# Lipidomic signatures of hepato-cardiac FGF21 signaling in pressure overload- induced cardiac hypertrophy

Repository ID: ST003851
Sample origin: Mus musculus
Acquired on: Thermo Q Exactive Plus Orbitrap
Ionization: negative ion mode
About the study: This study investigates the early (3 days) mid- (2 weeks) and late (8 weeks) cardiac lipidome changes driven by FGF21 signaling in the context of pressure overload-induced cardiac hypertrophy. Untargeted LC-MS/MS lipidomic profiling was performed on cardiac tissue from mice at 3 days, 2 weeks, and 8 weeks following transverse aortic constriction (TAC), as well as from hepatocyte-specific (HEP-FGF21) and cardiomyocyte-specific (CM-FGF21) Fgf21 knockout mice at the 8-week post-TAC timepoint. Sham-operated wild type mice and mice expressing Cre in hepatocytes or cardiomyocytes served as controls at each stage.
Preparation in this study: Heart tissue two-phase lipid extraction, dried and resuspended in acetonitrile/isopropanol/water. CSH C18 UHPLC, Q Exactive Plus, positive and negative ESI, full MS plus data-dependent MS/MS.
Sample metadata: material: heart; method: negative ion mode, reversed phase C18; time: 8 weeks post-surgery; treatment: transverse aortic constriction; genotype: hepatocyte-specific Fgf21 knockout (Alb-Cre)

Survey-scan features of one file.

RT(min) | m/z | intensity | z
7.22 | 894.566 | 3.8e5 | 1
7.22 | 814.501 | 2.5e5 | -
7.22 | 878.428 | 1.0e5 | -
7.22 | 1488.044 | 8.4e4 | -
7.22 | 311.164 | 7.4e4 | -
7.22 | 577.032 | 7.3e4 | -
7.23 | 176.858 | 1.6e5 | -
7.23 | 419.033 | 7.5e4 | -
7.23 | 485.025 | 6.6e4 | -
7.25 | 297.146 | 1.0e5 | -
7.25 | 317.006 | 8.7e4 | -
7.25 | 513.019 | 7.8e4 | -
7.25 | 197.002 | 7.6e4 | -
7.26 | 311.164 | 1.3e5 | -
7.26 | 208.848 | 1.2e5 | -
7.26 | 181.856 | 9.8e4 | -
7.28 | 781.503 | 1.3e5 | -
7.28 | 954.404 | 1.1e5 | 1
7.30 | 178.858 | 4.0e5 | -
7.30 | 160.891 | 3.9e5 | -
7.30 | 848.581 | 3.8e5 | -
7.30 | 495.029 | 5.9e4 | -
7.32 | 323.014 | 8.8e4 | -
7.32 | 916.406 | 7.7e4 | -
7.32 | 383.016 | 7.4e4 | -
7.32 | 413.026 | 7.0e4 | -
7.32 | 575.053 | 5.9e4 | -
7.34 | 840.449 | 2.8e5 | 1
7.34 | 214.846 | 1.2e5 | -
7.34 | 159.055 | 6.6e4 | -
7.35 | 159.893 | 4.2e5 | -
7.35 | 840.517 | 2.4e5 | 1
7.35 | 856.598 | 1.5e5 | -
7.35 | 401.006 | 8.1e4 | -
7.37 | 177.859 | 4.2e5 | -
7.37 | 888.450 | 3.9e5 | 1
7.37 | 725.642 | 2.9e5 | 1
7.37 | 210.848 | 2.6e5 | -
7.37 | 182.860 | 2.3e5 | -
7.37 | 176.858 | 2.0e5 | -
7.37 | 205.877 | 1.4e5 | -
7.37 | 327.180 | 8.7e4 | -
7.37 | 559.041 | 8.0e4 | -
7.37 | 850.587 | 6.8e4 | -
7.37 | 915.406 | 6.7e4 | -
7.37 | 447.028 | 6.6e4 | -
7.37 | 268.986 | 6.6e4 | -
7.37 | 230.988 | 6.6e4 | -
7.37 | 216.848 | 6.5e4 | -
7.37 | 289.012 | 6.5e4 | -
7.37 | 569.025 | 5.9e4 | -
7.37 | 641.044 | 5.9e4 | -
7.39 | 212.849 | 2.9e5 | -
7.39 | 201.858 | 2.9e5 | -
7.39 | 920.460 | 2.8e5 | -
7.39 | 870.460 | 2.8e5 | 1
7.39 | 179.859 | 2.4e5 | -
7.39 | 209.849 | 2.1e5 | -
7.39 | 214.851 | 1.8e5 | -
7.39 | 181.086 | 8.6e4 | -
7.39 | 545.026 | 7.6e4 | -
7.39 | 343.003 | 6.9e4 | -
7.39 | 211.846 | 6.9e4 | -
7.39 | 609.039 | 6.3e4 | -
7.39 | 293.179 | 6.0e4 | -
7.39 | 549.037 | 5.9e4 | -
7.40 | 179.856 | 1.6e5 | -
7.40 | 180.855 | 1.4e5 | -
7.40 | 465.018 | 8.2e4 | -
7.40 | 283.001 | 8.1e4 | -
7.40 | 184.858 | 8.0e4 | -
7.40 | 279.164 | 6.7e4 | -
7.40 | 734.514 | 6.6e4 | -
7.40 | 763.570 | 6.0e4 | -
7.41 | 178.858 | 4.3e5 | -
7.41 | 182.855 | 1.7e5 | -
7.41 | 150.888 | 9.4e4 | -
7.41 | 201.879 | 8.1e4 | -
7.41 | 304.866 | 7.7e4 | -
7.41 | 159.978 | 7.4e4 | -
7.41 | 481.333 | 7.1e4 | -
7.41 | 284.997 | 6.4e4 | -
7.41 | 203.877 | 6.1e4 | -
7.43 | 206.850 | 2.0e5 | -
7.43 | 325.181 | 1.7e5 | -
7.43 | 211.849 | 1.4e5 | -
7.43 | 911.430 | 6.2e4 | -
7.44 | 248.826 | 2.2e5 | -
7.44 | 161.912 | 1.0e5 | -
7.44 | 204.878 | 8.7e4 | -
7.44 | 804.547 | 7.9e4 | -
7.44 | 247.824 | 6.1e4 | -
7.44 | 219.004 | 5.9e4 | -
7.45 | 240.825 | 3.2e5 | -
7.45 | 334.856 | 2.3e5 | -
7.45 | 245.824 | 2.2e5 | -
7.45 | 333.857 | 1.7e5 | -
7.45 | 258.901 | 1.7e5 | -
7.45 | 207.878 | 1.4e5 | -
7.45 | 335.857 | 1.3e5 | -
7.45 | 332.856 | 1.3e5 | -
7.45 | 338.858 | 1.2e5 | -
7.45 | 198.863 | 1.1e5 | -
7.45 | 497.025 | 6.5e4 | -
7.47 | 243.824 | 4.3e5 | -
7.47 | 244.823 | 3.8e5 | -
7.47 | 836.547 | 3.4e5 | 1
7.47 | 336.856 | 3.2e5 | -
7.47 | 291.007 | 9.3e4 | -
7.47 | 216.853 | 7.5e4 | -
7.47 | 864.605 | 7.3e4 | -
7.47 | 333.019 | 6.6e4 | -
7.47 | 241.825 | 6.4e4 | -
7.48 | 242.823 | 2.1e5 | -
7.48 | 330.858 | 1.5e5 | -
7.48 | 839.619 | 1.5e5 | -
7.48 | 307.002 | 7.4e4 | -
7.48 | 487.021 | 6.2e4 | -
7.49 | 156.980 | 1.1e5 | -
7.49 | 762.566 | 1.1e5 | -
7.49 | 202.993 | 7.1e4 | -
7.51 | 242.906 | 4.1e5 | -
7.51 | 762.601 | 2.1e5 | -
7.51 | 186.113 | 1.4e5 | -
7.51 | 1207.770 | 1.3e5 | 1
7.51 | 827.565 | 8.4e4 | -
7.51 | 515.015 | 6.9e4 | -
7.51 | 245.004 | 6.8e4 | -
7.51 | 226.994 | 6.3e4 | -
7.51 | 319.002 | 6.0e4 | -
7.52 | 766.530 | 3.5e5 | -
7.52 | 298.156 | 1.0e5 | -
7.52 | 897.460 | 9.6e4 | 1
7.52 | 243.953 | 6.0e4 | -
7.54 | 243.906 | 9.9e4 | -
7.54 | 848.456 | 9.2e4 | -
7.54 | 241.010 | 7.1e4 | -
7.54 | 161.888 | 7.0e4 | -
7.54 | 166.086 | 6.5e4 | -
7.56 | 199.850 | 2.2e5 | -
7.56 | 219.113 | 1.0e5 | -
7.56 | 186.998 | 9.5e4 | -
7.56 | 875.566 | 9.3e4 | 1
7.56 | 279.172 | 8.5e4 | -
7.56 | 323.014 | 8.3e4 | -
7.56 | 437.023 | 6.8e4 | -
7.56 | 453.018 | 6.6e4 | -
7.56 | 212.997 | 6.3e4 | -
7.56 | 200.850 | 6.3e4 | -
7.57 | 244.897 | 1.5e5 | -
7.57 | 752.525 | 1.4e5 | 1
7.57 | 419.033 | 6.1e4 | -
7.58 | 761.535 | 4.2e5 | 1
7.58 | 243.899 | 2.5e5 | -
7.58 | 212.910 | 8.9e4 | -
7.58 | 193.926 | 8.7e4 | -
7.58 | 262.995 | 7.7e4 | -
7.59 | 172.097 | 3.7e5 | 1
7.59 | 767.546 | 1.3e5 | -
7.59 | 245.895 | 1.1e5 | -
7.59 | 455.014 | 6.4e4 | -
7.59 | 222.999 | 6.0e4 | -
7.59 | 230.987 | 5.9e4 | -
7.60 | 162.887 | 9.2e4 | -
7.62 | 801.549 | 7.8e4 | -
7.62 | 235.145 | 6.5e4 | -
7.63 | 742.633 | 8.9e4 | -
7.64 | 913.454 | 9.3e4 | 1
7.64 | 342.856 | 8.1e4 | -
7.64 | 515.015 | 5.9e4 | -
7.65 | 180.988 | 7.4e4 | -
7.65 | 341.858 | 6.7e4 | -
7.65 | 864.450 | 6.7e4 | -
7.65 | 851.600 | 6.1e4 | -
7.65 | 162.998 | 5.9e4 | -
7.67 | 356.999 | 6.8e4 | -
7.68 | 1027.523 | 3.0e5 | 1
7.68 | 250.995 | 8.9e4 | -
7.68 | 509.024 | 6.0e4 | -
7.69 | 1026.524 | 1.5e5 | -
7.69 | 337.030 | 9.8e4 | -
7.69 | 583.040 | 6.7e4 | -
7.69 | 177.888 | 6.1e4 | -
7.69 | 609.055 | 5.9e4 | -
7.69 | 321.018 | 5.9e4 | -
7.71 | 864.613 | 1.7e5 | 1
7.71 | 180.972 | 1.2e5 | -
7.71 | 842.592 | 1.2e5 | -
7.71 | 233.930 | 9.7e4 | -
7.72 | 224.880 | 1.7e5 | -
7.72 | 913.581 | 1.6e5 | -
7.72 | 257.005 | 1.1e5 | -
7.72 | 175.888 | 1.0e5 | -
7.72 | 229.009 | 8.4e4 | -
7.72 | 230.988 | 8.0e4 | -
7.72 | 672.498 | 7.8e4 | -
7.72 | 365.025 | 5.9e4 | -
7.74 | 186.887 | 3.5e5 | -
7.74 | 992.569 | 3.4e5 | -
7.74 | 220.877 | 3.3e5 | -
7.74 | 219.878 | 2.9e5 | -
7.74 | 163.886 | 2.4e5 | -
7.74 | 216.879 | 2.0e5 | -
7.74 | 234.929 | 1.7e5 | -
7.74 | 887.565 | 1.5e5 | 1
7.74 | 172.888 | 1.5e5 | -
7.74 | 351.009 | 1.1e5 | -
7.74 | 561.036 | 9.9e4 | -
7.74 | 247.000 | 8.4e4 | -
7.74 | 174.076 | 8.2e4 | -
7.74 | 579.028 | 7.6e4 | -
7.74 | 267.006 | 7.0e4 | -
7.75 | 159.884 | 3.8e5 | -
7.75 | 155.886 | 3.3e5 | -
7.75 | 206.942 | 3.0e5 | -
7.75 | 157.884 | 2.4e5 | -
7.75 | 221.878 | 2.0e5 | -
7.75 | 218.877 | 1.7e5 | -
7.75 | 283.264 | 1.2e5 | -
7.75 | 877.736 | 9.7e4 | -
7.75 | 200.997 | 9.1e4 | -
7.75 | 180.889 | 8.9e4 | -
7.75 | 871.568 | 8.6e4 | -
7.75 | 171.019 | 8.1e4 | -
7.75 | 163.888 | 8.1e4 | -
7.75 | 1029.527 | 7.2e4 | -
7.75 | 369.000 | 6.7e4 | -
7.77 | 201.940 | 4.3e5 | -
7.77 | 158.885 | 3.7e5 | -
7.77 | 160.885 | 2.4e5 | -
7.77 | 870.446 | 1.6e5 | -
7.77 | 900.393 | 1.4e5 | -
7.77 | 206.972 | 1.1e5 | -
7.77 | 273.016 | 1.1e5 | -
7.77 | 469.029 | 9.1e4 | -
7.77 | 174.887 | 7.6e4 | -
7.77 | 593.043 | 7.0e4 | -
7.78 | 155.886 | 3.5e5 | -
7.78 | 233.004 | 1.3e5 | -
7.78 | 178.976 | 1.1e5 | -
7.78 | 547.021 | 8.0e4 | -
7.78 | 451.039 | 7.5e4 | -
7.78 | 423.008 | 6.7e4 | -
7.79 | 822.439 | 2.9e5 | -
7.79 | 869.568 | 2.1e5 | 1
7.79 | 993.574 | 1.9e5 | 1
7.79 | 946.580 | 1.8e5 | 1
7.79 | 862.562 | 1.5e5 | -
7.79 | 243.077 | 1.3e5 | -
7.79 | 816.555 | 1.3e5 | -
7.79 | 555.046 | 6.9e4 | -
7.80 | 203.940 | 2.4e5 | -
7.80 | 871.446 | 2.0e5 | -
7.80 | 178.887 | 1.8e5 | -
7.80 | 898.395 | 1.3e5 | -
7.80 | 802.540 | 1.2e5 | -
7.80 | 643.041 | 9.1e4 | -
7.80 | 289.010 | 7.5e4 | -
7.82 | 838.433 | 1.5e5 | -
7.82 | 715.568 | 1.1e5 | -
7.82 | 327.233 | 9.1e4 | -
7.82 | 235.108 | 8.4e4 | -
7.82 | 152.996 | 6.8e4 | -
7.82 | 493.049 | 6.4e4 | -
7.84 | 823.441 | 1.9e5 | -
7.84 | 483.009 | 9.0e4 | -
7.85 | 925.412 | 1.6e5 | -
7.85 | 543.046 | 7.4e4 | -
7.86 | 633.037 | 6.3e4 | -
7.86 | 269.002 | 6.2e4 | -
7.86 | 715.040 | 6.1e4 | -
7.88 | 920.411 | 1.0e5 | -
7.88 | 224.995 | 6.4e4 | -
7.89 | 864.451 | 2.1e5 | 1
7.89 | 926.411 | 2.1e5 | 1
7.89 | 754.531 | 1.7e5 | -
7.89 | 923.411 | 1.3e5 | 1
7.89 | 922.409 | 8.6e4 | -
7.89 | 431.016 | 7.7e4 | -
7.89 | 381.020 | 7.3e4 | -
7.89 | 1029.525 | 7.2e4 | -
7.89 | 365.025 | 7.2e4 | -
7.89 | 515.015 | 7.0e4 | -
7.89 | 358.997 | 6.5e4 | -
7.89 | 503.015 | 5.9e4 | -
7.90 | 202.993 | 7.1e4 | -
7.90 | 356.999 | 6.9e4 | -
7.90 | 174.860 | 6.7e4 | -
7.91 | 198.941 | 4.1e5 | -
7.91 | 1482.092 | 1.3e5 | 1
7.91 | 896.460 | 1.2e5 | -
7.91 | 455.014 | 7.6e4 | -
7.91 | 207.004 | 6.5e4 | -
7.91 | 531.026 | 5.9e4 | -
7.91 | 297.017 | 5.9e4 | -
7.92 | 897.458 | 3.0e5 | 1
7.92 | 836.582 | 2.8e5 | -
7.92 | 927.490 | 1.3e5 | 1
7.92 | 325.181 | 8.8e4 | -
7.92 | 255.233 | 7.6e4 | -
7.92 | 337.030 | 7.4e4 | -
7.92 | 839.601 | 6.5e4 | -
7.92 | 725.044 | 6.4e4 | -
7.92 | 655.041 | 6.4e4 | -
7.92 | 607.059 | 6.2e4 | -
7.92 | 569.024 | 5.9e4 | -
7.94 | 718.541 | 2.3e5 | 1
7.94 | 405.017 | 9.3e4 | -
7.94 | 447.028 | 9.1e4 | -
7.94 | 333.018 | 8.0e4 | -
7.94 | 296.997 | 7.5e4 | -
7.94 | 177.859 | 6.7e4 | -
7.94 | 846.548 | 6.4e4 | -
7.95 | 833.759 | 3.1e5 | -
7.95 | 926.493 | 1.1e5 | -
7.95 | 221.129 | 1.1e5 | -
7.95 | 305.023 | 7.6e4 | -
7.95 | 601.031 | 6.7e4 | -
7.95 | 230.988 | 6.5e4 | -
7.97 | 837.585 | 2.0e5 | -
7.97 | 795.551 | 1.4e5 | 1
7.97 | 815.601 | 1.3e5 | -
7.97 | 768.532 | 1.3e5 | 1
7.97 | 832.752 | 9.7e4 | -
7.97 | 259.001 | 9.6e4 | -
7.97 | 251.140 | 6.8e4 | -
7.97 | 276.992 | 6.8e4 | -
7.97 | 593.044 | 6.2e4 | -
7.97 | 861.594 | 6.0e4 | -
7.98 | 850.598 | 1.7e5 | 1
7.98 | 236.930 | 1.6e5 | -
7.98 | 892.538 | 1.4e5 | 1
7.98 | 355.020 | 1.2e5 | -
7.98 | 353.025 | 7.2e4 | -
7.98 | 236.995 | 7.1e4 | -
7.99 | 339.008 | 7.3e4 | -
7.99 | 445.032 | 7.2e4 | -
7.99 | 231.005 | 6.5e4 | -
7.99 | 369.000 | 6.0e4 | -
8.00 | 193.926 | 1.0e5 | -
8.00 | 415.021 | 7.8e4 | -
8.00 | 219.004 | 7.0e4 | -
8.01 | 814.598 | 2.4e5 | -
8.01 | 265.011 | 7.8e4 | -
8.01 | 341.858 | 7.7e4 | -
8.01 | 230.988 | 7.1e4 | -
8.03 | 859.588 | 2.8e5 | -
8.03 | 161.888 | 8.7e4 | -
8.03 | 802.561 | 7.6e4 | -
8.03 | 342.855 | 7.0e4 | -
8.03 | 235.930 | 6.9e4 | -
8.03 | 159.055 | 6.5e4 | -
8.04 | 323.014 | 1.0e5 | -
8.04 | 152.996 | 6.0e4 | -
8.04 | 222.999 | 6.0e4 | -
8.05 | 763.604 | 9.8e4 | -
8.05 | 383.016 | 8.5e4 | -
8.05 | 192.988 | 8.4e4 | -
8.05 | 777.555 | 8.3e4 | -
8.05 | 625.050 | 6.3e4 | -
8.06 | 204.989 | 9.2e4 | -
8.06 | 939.470 | 7.3e4 | -
8.06 | 401.006 | 6.7e4 | -
8.06 | 856.599 | 6.3e4 | -
8.06 | 461.043 | 6.0e4 | -
8.08 | 373.011 | 9.5e4 | -
8.08 | 839.619 | 9.0e4 | -
8.08 | 154.991 | 6.4e4 | -
8.09 | 579.028 | 8.5e4 | -
8.09 | 229.009 | 8.3e4 | -
8.09 | 844.596 | 8.1e4 | -
8.09 | 474.286 | 7.4e4 | -
8.09 | 226.994 | 6.5e4 | -
8.09 | 391.002 | 6.2e4 | -
8.09 | 401.042 | 5.9e4 | -
8.11 | 838.561 | 1.7e5 | -
8.11 | 230.931 | 9.7e4 | -
8.11 | 341.004 | 9.3e4 | -
8.11 | 321.018 | 6.8e4 | -
8.11 | 874.470 | 6.8e4 | -
8.11 | 369.036 | 6.7e4 | -
8.11 | 159.978 | 6.5e4 | -
8.11 | 156.065 | 6.2e4 | -
8.11 | 220.984 | 6.1e4 | -
8.12 | 161.884 | 4.1e5 | -
8.12 | 923.474 | 7.7e4 | 1
8.12 | 197.002 | 7.6e4 | -
8.12 | 289.011 | 7.0e4 | -
8.12 | 235.000 | 6.5e4 | -
8.13 | 219.113 | 9.6e4 | -
8.13 | 154.973 | 7.6e4 | -
8.13 | 799.442 | 7.5e4 | -
8.13 | 253.119 | 6.3e4 | -
8.13 | 315.008 | 6.3e4 | -
8.14 | 821.567 | 3.2e5 | 1
8.14 | 245.004 | 7.8e4 | -
8.14 | 483.045 | 7.3e4 | -
8.14 | 421.012 | 6.4e4 | -
8.14 | 750.566 | 6.0e4 | 2
8.15 | 187.888 | 4.2e5 | -
